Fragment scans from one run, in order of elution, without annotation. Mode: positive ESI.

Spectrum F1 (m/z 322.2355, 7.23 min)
<pre>
304.1970 , 13
303.1918 , 100
285.1812 , 24
267.1712 , 10
223.0545 , 23
217.1320 , 8
167.0269 , 32
149.0157 , 38
131.0052 , 41
112.0310 , 13
</pre>

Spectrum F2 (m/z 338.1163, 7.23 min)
<pre>
338.1172 , 100
303.1939 , 45
285.1808 , 24
277.1023 , 49
251.0829 , 21
189.0473 , 18
163.0777 , 43
149.0613 , 18
105.0756 , 19
105.0340 , 34
</pre>

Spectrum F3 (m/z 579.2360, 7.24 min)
<pre>
577.4342 , 19
576.4305 , 75
575.4280 , 10
193.0899 , 8
164.0824 , 12
163.0792 , 87
150.0665 , 11
149.0633 , 100
133.0891 , 3
105.0363 , 32
</pre>

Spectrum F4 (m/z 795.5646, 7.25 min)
<pre>
795.5644 , 100
794.0009 , 1
793.5352 , 2
792.9882 , 1
792.6213 , 1
792.4857 , 1
177.1177 , 1
133.0894 , 1
89.0624 , 1
</pre>

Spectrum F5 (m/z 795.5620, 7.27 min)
<pre>
795.5629 , 100
793.5456 , 1
793.4916 , 1
792.6131 , 1
792.4836 , 1
177.1165 , 1
133.0880 , 1
</pre>

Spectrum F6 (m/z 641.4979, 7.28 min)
<pre>
639.8993 , 16
639.4186 , 71
337.1097 , 12
221.1411 , 11
177.1158 , 46
163.0781 , 21
149.0628 , 17
133.0890 , 100
89.0626 , 55
85.1036 , 15
</pre>

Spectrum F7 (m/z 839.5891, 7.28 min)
<pre>
839.5891 , 100
837.5742 , 3
836.6390 , 1
177.1167 , 1
133.0886 , 2
89.0627 , 1
</pre>

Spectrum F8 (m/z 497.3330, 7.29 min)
<pre>
497.3312 , 100
495.3235 , 4
494.8220 , 11
494.3243 , 20
433.2023 , 3
177.1154 , 4
144.0807 , 5
133.0891 , 10
89.0623 , 8
85.1046 , 3
</pre>

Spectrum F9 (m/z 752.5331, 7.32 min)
<pre>
752.5331 , 100
749.5123 , 1
749.4531 , 1
</pre>

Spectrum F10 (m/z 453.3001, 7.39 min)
<pre>
453.2979 , 100
451.2926 , 20
450.7901 , 64
450.2898 , 94
428.7771 , 8
277.0977 , 10
251.0826 , 11
177.1144 , 10
133.0865 , 24
89.0612 , 20
</pre>

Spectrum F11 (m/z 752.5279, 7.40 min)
<pre>
752.5278 , 38
751.5242 , 100
</pre>

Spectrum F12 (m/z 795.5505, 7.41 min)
<pre>
795.5516 , 100
133.0877 , 1
</pre>

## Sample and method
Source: Homo sapiens
Acquired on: maXis
Preparation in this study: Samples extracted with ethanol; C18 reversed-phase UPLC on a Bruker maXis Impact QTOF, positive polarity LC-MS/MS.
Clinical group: healthy late preterm infant
Material: feces
Method: C18 RP-UPLC maXis Impact positive mode
